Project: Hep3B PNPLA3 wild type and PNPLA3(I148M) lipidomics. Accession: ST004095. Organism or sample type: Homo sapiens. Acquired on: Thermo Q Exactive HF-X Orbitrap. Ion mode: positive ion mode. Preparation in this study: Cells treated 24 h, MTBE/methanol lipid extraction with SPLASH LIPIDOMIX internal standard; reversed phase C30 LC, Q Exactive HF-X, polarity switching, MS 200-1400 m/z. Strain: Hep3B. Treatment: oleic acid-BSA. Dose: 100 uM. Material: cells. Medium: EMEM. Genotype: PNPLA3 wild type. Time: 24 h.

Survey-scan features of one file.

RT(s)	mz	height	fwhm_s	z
577	704.5783	1.2e6	19	-
577	608.4640	7.7e5	15	1
577	566.4181	6.4e5	8	1
579	700.5259	1.5e6	18	-
580	730.5965	9.8e5	21	1
581	830.5686	7.5e6	22	1
581	924.2690	1.5e6	5	1
583	856.5105	1.6e6	7	1
583	701.5324	5.6e5	13	-
583	736.5463	4.9e5	19	-
584	774.5708	1.2e6	25	-
585	802.5349	4.9e6	14	-
585	769.4972	5.2e5	39	-
585	788.5217	4.7e6	9	1
585	1040.6723	2.2e6	8	1
585	369.3510	5.5e5	18	-
586	859.5325	7.4e6	5	1
586	881.5146	2.4e6	5	1
586	736.3434	8.6e5	15	-
586	724.7997	7.8e5	15	-
587	1227.7562	5.3e6	7	1
587	1244.7823	2.6e6	7	1
587	1249.7378	2.6e6	6	1
587	803.5386	2.5e6	14	-
587	721.5853	1.2e6	12	-
587	822.5267	1.2e6	12	1
587	597.4876	8.5e5	8	1
587	818.5071	5.4e5	12	-
588	711.5403	6.5e6	8	1
588	726.5426	1.5e6	16	1
588	730.6140	1.2e6	22	1
588	768.4925	1.2e6	14	-
588	760.4873	5.0e5	6	1
589	730.4766	1.0e6	13	-
589	775.5746	6.7e5	21	-
590	387.2887	1.1e6	7	1
590	722.5890	5.2e5	14	-
590	780.4700	4.8e5	5	-
591	856.5843	4.0e6	18	1
591	840.5736	2.7e6	7	1
591	688.4905	2.0e6	13	1
591	750.5637	1.0e6	12	-
591	929.5122	9.5e5	9	1
591	676.5254	8.5e5	15	-
591	816.5737	8.4e5	7	1
591	767.5401	5.8e5	10	-
592	848.5438	1.3e6	11	1
592	214.4200	9.4e5	8	-
592	1720.0731	6.0e5	6	1
593	575.5027	7.4e6	8	1
593	852.5587	5.7e6	7	1
593	339.2890	2.7e6	12	1
593	692.5672	2.0e6	12	-
593	923.4967	1.7e6	7	1
593	742.5374	1.4e6	39	-
593	1792.0724	9.4e5	5	1
593	1615.0795	8.6e5	8	1
593	838.5568	6.9e5	10	-
593	766.5950	6.4e5	14	1
593	826.5943	6.4e5	18	1
593	1574.1009	6.4e5	5	1
594	1787.1172	5.1e6	5	1
594	1770.0882	1.5e6	5	1
594	581.3081	6.1e5	7	-
594	603.2917	5.3e5	7	-
594	549.4872	3.0e6	12	1
594	825.5881	5.3e5	16	-
595	743.5400	7.0e5	33	-
595	878.6208	5.8e5	12	1
595	894.6989	5.5e5	7	-
595	809.6834	5.0e5	9	-
595	730.6559	4.9e5	14	-
596	698.4972	5.6e5	5	-
597	814.5337	7.8e5	14	-
598	734.4962	3.5e6	10	1
598	806.4968	5.8e5	6	1
599	928.5906	3.5e6	7	1
599	651.5344	2.4e6	6	1
599	720.4955	1.5e6	7	1
599	282.2788	5.7e5	37	-
599	790.5886	5.5e5	39	-
600	719.5699	2.6e6	10	1
600	911.5642	1.1e6	6	1
601	724.6029	1.4e6	20	-
602	714.5053	4.5e6	13	1
602	271.1513	4.9e5	24	-
603	352.2454	5.4e5	20	-
603	778.5350	4.6e6	40	1
603	601.5185	3.9e6	6	1
604	750.5072	3.6e6	8	1
604	878.5746	3.5e6	7	1
604	832.5110	1.5e6	8	1
604	861.5472	1.2e6	7	1
604	883.5300	6.1e5	6	1
606	760.5126	5.2e6	14	1
607	818.5687	5.8e6	15	1
608	214.4170	5.4e5	5	-
609	715.5739	4.3e6	15	1
609	818.5080	1.8e6	13	1
609	774.2171	1.0e6	9	-
609	786.9685	9.6e5	9	-
609	747.5175	4.8e5	13	-
610	1046.6585	3.9e6	7	1
610	836.5436	3.4e6	10	1
610	723.6011	2.6e6	22	-
610	835.5881	1.9e6	14	-
610	824.5904	1.7e6	12	1
610	520.5082	1.4e6	7	1
610	722.5688	7.9e5	35	-
610	938.5102	7.3e5	7	1
610	870.5229	5.7e5	15	-
611	1041.7031	3.0e6	8	1
611	1006.6678	1.3e6	8	1
611	1065.7049	5.5e5	7	1
611	815.5415	5.3e5	12	2
613	776.5216	7.4e6	8	1
613	814.5608	7.9e5	5	-
614	845.5291	1.2e6	12	-
614	806.6394	8.6e5	16	-
614	524.5038	8.4e5	9	1
614	890.5754	6.0e5	9	1
614	914.5747	4.9e5	4	1
615	850.6043	1.5e6	12	1
615	613.5188	5.7e5	6	1
616	786.5302	2.0e6	6	1
616	824.5424	2.0e6	15	1
616	964.5252	5.9e5	14	-
617	570.5466	3.9e6	6	1
617	847.6019	3.3e6	6	1
617	597.4873	2.5e6	7	1
617	844.5256	1.8e6	14	-
617	760.4843	1.2e6	5	1
617	842.5890	1.2e6	6	1
617	227.0701	8.6e5	259	-
617	846.5273	6.1e5	14	-
617	896.5397	5.7e5	14	-
617	807.6433	5.5e5	7	-
618	1502.0207	5.5e5	6	1
619	752.5587	1.6e6	16	1
619	1544.0690	1.0e6	11	1
619	676.4905	6.6e5	14	1
619	709.5569	5.4e5	15	-
620	730.6618	2.8e6	16	1
620	743.6763	1.1e6	15	-
620	799.9164	8.7e5	10	-
620	813.3053	8.1e5	14	-
620	709.6116	7.8e5	14	-
621	707.6053	5.0e6	16	-
621	702.5348	1.2e6	65	-
622	878.5741	2.7e6	7	1
622	1570.0834	1.1e6	9	1
622	808.4844	7.9e5	8	-
622	786.5006	5.4e6	7	1
622	601.5185	3.5e6	8	1
622	766.5588	2.2e6	8	1
622	669.6201	1.7e6	13	-
622	749.5331	1.6e6	7	1
622	861.5472	1.2e6	5	1
622	723.5741	8.3e5	16	-
622	1482.0508	6.6e5	9	1
622	771.5160	5.9e5	9	-
622	574.4463	5.4e5	9	-
623	623.5028	6.2e6	7	1
623	664.5268	3.7e6	18	1
623	313.2733	3.1e6	11	1
623	708.6089	2.2e6	16	-
623	1528.0374	2.0e6	6	1
623	708.5531	1.3e6	19	-
623	758.3829	6.8e5	4	-
623	802.4716	6.5e5	8	-
623	770.7369	6.1e5	7	-
624	1050.6935	1.2e6	9	1
624	1539.0630	7.4e5	7	1
625	822.5271	3.2e6	9	1
625	728.6740	7.0e5	15	-
625	246.2425	4.8e5	35	-
626	902.5744	5.7e6	6	1
626	625.5185	5.0e6	7	1
626	492.4770	3.2e6	8	1
626	532.4697	3.0e6	8	1
626	510.4876	2.3e6	8	1
626	885.5482	2.0e6	6	1
626	907.5298	6.6e5	5	-
626	840.5531	6.5e5	9	-
627	384.3256	8.3e5	15	-
627	731.6847	6.9e5	12	-
628	729.6608	6.1e6	16	-
628	726.5061	1.9e6	10	1
628	816.5484	1.2e6	12	1
628	727.6702	1.1e6	14	-
628	386.3412	7.0e5	15	-
628	738.5445	6.1e5	10	-
628	526.4824	4.9e5	9	-
629	862.6245	3.0e6	8	1
629	882.6006	1.5e6	14	1
629	589.5186	1.0e6	6	1
629	647.6447	9.0e5	12	-
629	744.6977	8.3e5	16	1
629	702.5069	8.1e5	13	1
629	758.6762	5.6e5	16	-
